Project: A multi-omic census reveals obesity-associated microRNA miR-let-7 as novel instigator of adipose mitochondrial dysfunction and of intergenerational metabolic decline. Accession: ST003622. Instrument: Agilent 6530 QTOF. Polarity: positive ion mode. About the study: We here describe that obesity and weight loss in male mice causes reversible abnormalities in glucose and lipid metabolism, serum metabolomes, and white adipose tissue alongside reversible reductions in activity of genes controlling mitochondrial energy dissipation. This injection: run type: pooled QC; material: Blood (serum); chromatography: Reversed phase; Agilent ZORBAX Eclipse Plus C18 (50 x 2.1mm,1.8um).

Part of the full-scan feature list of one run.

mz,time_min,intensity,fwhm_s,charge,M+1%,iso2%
304.284,5.85,1.2e3,4,-,-,-
143.033,5.85,1.1e3,12,-,-,-
272.258,5.86,2.6e3,2,-,-,-
121.138,5.86,1.6e3,9,-,-,-
249.113,5.86,9.7e2,3,-,-,-
214.253,5.87,2.3e3,2,-,-,-
391.282,5.87,1.9e3,2,-,-,-
373.272,5.87,1.4e3,2,-,-,-
366.166,5.88,9.7e2,2,-,-,-
240.231,5.88,9.1e2,2,-,-,-
230.248,5.88,3.7e3,1,-,-,-
320.186,5.88,1.1e3,2,-,-,-
425.210,5.89,6.9e2,5,-,-,-
89.507,5.92,1.9e3,20,-,-,-
515.140,5.92,8.8e2,2,-,-,-
167.013,5.92,7.0e2,13,-,-,-
471.177,5.92,8.8e2,3,-,-,-
684.162,5.92,8.1e2,3,-,-,-
121.171,5.92,7.3e2,2,-,-,-
114.066,5.93,1.5e3,31,-,-,-
451.193,5.93,1.1e3,8,-,-,-
352.224,5.93,2.7e3,3,1,31,-
451.197,5.93,1.1e3,4,-,-,-
130.157,5.93,8.0e2,3,-,-,-
118.086,5.94,1.3e3,24,-,-,-
136.050,5.94,9.7e2,20,-,-,-
98.984,5.96,8.8e2,3,-,-,-
420.302,5.96,8.1e2,4,-,-,-
274.144,5.97,3.0e3,3,-,-,-
276.158,5.97,1.1e3,2,-,-,-
219.136,5.97,8.8e2,2,-,-,-
537.188,5.97,8.1e2,5,-,-,-
559.168,5.99,4.4e3,3,1,31,-
515.201,5.99,1.4e3,5,-,-,-
167.014,5.99,7.0e2,4,-,-,-
317.195,5.99,2.0e3,2,-,-,-
339.178,5.99,1.7e3,2,-,-,-
492.279,5.99,1.7e3,2,-,-,-
575.139,5.99,1.3e3,5,-,-,-
299.184,5.99,8.3e2,2,-,-,-
145.984,5.99,8.2e2,13,-,-,-
448.253,6.00,3.9e3,2,1,26,-
302.139,6.00,1.9e3,3,-,-,-
223.096,6.00,1.0e3,2,-,-,-
227.126,6.01,9.0e2,3,-,-,-
302.305,6.02,4.4e3,2,1,24,-
583.252,6.02,1.3e3,2,-,-,-
524.370,6.02,1.1e3,16,-,-,-
368.210,6.02,1.1e3,6,-,-,-
130.159,6.02,9.3e2,13,-,-,-
149.023,6.02,9.1e2,2,-,-,-
158.962,6.02,7.5e2,11,-,-,-
365.157,6.02,4.1e3,2,1,22,-
121.140,6.02,1.7e3,11,-,-,-
581.213,6.02,1.2e3,5,1,26,-
133.101,6.03,7.1e2,3,-,-,-
604.195,6.03,2.6e3,2,1,20,-
228.264,6.03,1.9e3,3,-,-,-
619.168,6.03,1.6e3,4,1,41,-
258.280,6.03,1.3e3,3,-,-,-
318.299,6.03,1.1e3,3,-,-,-
266.154,6.03,8.9e2,4,-,-,-
263.131,6.04,3.7e3,2,-,-,-
271.155,6.04,1.1e3,2,-,-,-
293.079,6.05,9.1e2,2,-,-,-
620.279,6.05,1.3e3,2,1,35,-
249.144,6.06,9.5e2,2,-,-,-
663.195,6.07,1.7e3,3,1,33,-
342.375,6.07,1.6e3,4,-,-,-
274.146,6.07,1.4e3,3,-,-,-
625.246,6.07,1.3e3,4,-,-,-
625.240,6.08,1.6e3,3,-,-,-
294.237,6.08,1.1e3,3,-,-,-
620.288,6.08,8.9e2,2,-,-,-
378.241,6.08,3.5e3,3,-,-,-
272.255,6.08,1.8e3,3,-,-,-
121.170,6.08,9.9e2,14,-,-,-
707.222,6.09,7.7e2,4,-,-,-
691.249,6.10,3.9e3,3,1,43,-
279.098,6.10,1.5e3,3,-,-,-
301.078,6.10,1.5e3,1,-,-,-
524.374,6.10,1.1e3,2,-,-,-
664.312,6.10,9.5e2,3,-,-,-
270.315,6.11,2.7e3,2,-,-,-
669.264,6.11,9.3e2,4,-,-,-
293.137,6.11,8.9e2,4,-,-,-
155.107,6.12,4.2e3,2,-,-,-
109.100,6.12,1.8e3,2,-,-,-
378.236,6.12,9.2e2,3,-,-,-
735.272,6.13,1.3e3,4,-,-,-
713.288,6.13,9.8e2,2,-,-,-
136.050,6.13,9.4e2,15,-,-,-
373.275,6.13,3.4e3,2,-,-,-
195.174,6.14,3.1e3,2,1,23,-
426.322,6.14,2.9e3,2,-,-,-
341.360,6.14,1.6e3,4,-,-,-
182.982,6.14,1.2e3,14,-,-,-
261.146,6.15,1.6e3,5,-,-,-
366.237,6.15,9.7e2,2,-,-,-
333.206,6.15,7.3e2,8,-,-,-
247.134,6.17,1.7e3,3,-,-,-
219.139,6.17,1.1e3,3,-,-,-
342.371,6.18,3.2e3,4,1,27,-
100.158,6.18,7.4e2,2,-,-,-
332.205,6.18,7.0e2,4,-,-,-
305.165,6.19,1.6e3,3,-,-,-
255.160,6.20,3.5e3,2,-,-,-
140.068,6.21,2.2e3,37,-,-,-
89.508,6.21,8.9e2,8,-,-,-
167.105,6.21,7.7e2,2,-,-,-
223.989,6.23,9.6e2,19,-,-,-
276.159,6.24,1.3e3,3,-,-,-
442.298,6.24,1.1e3,3,-,-,-
479.226,6.25,2.2e3,7,-,-,-
409.226,6.25,1.4e3,6,-,-,-
487.168,6.25,1.3e3,4,-,-,-
156.042,6.25,7.8e2,15,-,-,-
261.148,6.26,2.4e3,6,-,-,-
188.072,6.26,2.1e3,2,-,-,-
288.098,6.26,1.1e3,1,-,-,-
457.164,6.26,7.4e2,2,-,-,-
442.302,6.28,1.5e3,9,-,-,-
136.052,6.28,9.2e2,2,-,-,-
118.087,6.29,1.4e3,15,-,-,-
197.156,6.29,7.6e2,3,-,-,-
263.132,6.29,1.5e3,1,-,-,-
330.334,6.29,1.0e3,2,-,-,-
558.422,6.30,8.4e2,5,-,-,-
367.208,6.30,7.8e2,2,-,-,-
177.160,6.30,7.2e2,2,-,-,-
195.173,6.30,2.2e3,2,-,-,-
114.067,6.30,1.8e3,16,-,-,-
143.032,6.30,9.1e2,21,-,-,-
106.087,6.31,1.0e3,6,-,-,-
262.146,6.31,9.4e2,2,-,-,-
121.141,6.31,1.4e3,4,-,-,-
279.159,6.32,2.2e3,5,-,-,-
409.276,6.32,1.7e3,3,-,-,-
140.069,6.32,2.0e3,10,-,-,-
442.298,6.32,1.6e3,2,-,-,-
372.328,6.32,1.3e3,3,-,-,-
294.171,6.32,1.1e3,4,-,-,-
241.180,6.32,1.0e3,2,-,-,-
121.169,6.32,8.9e2,10,-,-,-
299.348,6.33,1.1e3,2,-,-,-
249.113,6.34,1.3e3,1,-,-,-
250.206,6.34,7.2e2,2,-,-,-
249.206,6.34,3.8e3,2,-,-,-
304.176,6.34,1.5e3,2,-,-,-
266.233,6.34,7.6e2,2,-,-,-
309.133,6.35,2.6e3,2,-,-,-
277.147,6.35,1.6e3,1,-,-,-
113.060,6.35,7.4e2,4,-,-,-
145.984,6.35,1.1e3,16,-,-,-
342.374,6.36,2.5e3,3,1,29,-
338.267,6.36,9.0e2,1,-,-,-
59.061,6.36,7.1e2,17,-,-,-
172.169,6.36,1.2e3,1,-,-,-
147.984,6.37,7.7e2,4,-,-,-
327.213,6.37,1.3e3,2,-,-,-
402.239,6.38,1.7e3,3,-,-,-
191.069,6.38,1.2e3,2,-,-,-
367.210,6.39,1.9e3,2,-,-,-
439.210,6.39,2.7e3,5,-,-,-
418.277,6.39,1.0e3,5,-,-,-
182.982,6.39,9.7e2,2,-,-,-
307.091,6.39,7.9e2,4,-,-,-
122.092,6.40,9.3e2,4,-,-,-
121.173,6.40,8.0e2,4,-,-,-
402.356,6.40,3.3e3,2,1,30,-
156.042,6.40,7.2e2,7,-,-,-
487.170,6.41,1.8e3,4,1,21,-
421.316,6.41,1.1e3,3,-,-,-
482.213,6.41,8.6e2,4,-,-,-
351.207,6.41,8.2e2,6,-,-,-
182.977,6.41,7.5e2,4,-,-,-
269.175,6.41,1.9e3,3,-,-,-
222.187,6.41,1.4e3,3,-,-,-
433.329,6.41,9.9e2,9,-,-,-
311.186,6.42,2.9e3,2,-,-,-
223.987,6.42,8.4e2,6,-,-,-
223.991,6.42,9.8e2,8,-,-,-
184.984,6.42,8.3e2,6,-,-,-
332.331,6.43,3.6e3,2,1,36,-
473.132,6.43,2.4e3,2,-,-,-
227.200,6.43,1.8e3,2,-,-,-
137.132,6.43,1.3e3,4,-,-,-
526.389,6.43,8.8e2,4,-,-,-
205.140,6.43,7.9e2,2,-,-,-
143.034,6.44,1.6e3,4,-,-,-
335.213,6.44,7.2e2,2,-,-,-
114.067,6.44,1.9e3,18,-,-,-
143.032,6.44,1.2e3,4,-,-,-
503.144,6.44,7.4e2,4,-,-,-
360.342,6.45,1.5e3,4,-,-,-
482.371,6.45,1.0e3,4,-,-,-
524.372,6.45,7.8e2,13,-,-,-
438.344,6.45,1.0e3,3,1,36,-
468.310,6.46,1.8e3,3,-,-,-
493.242,6.46,1.2e3,9,1,33,-
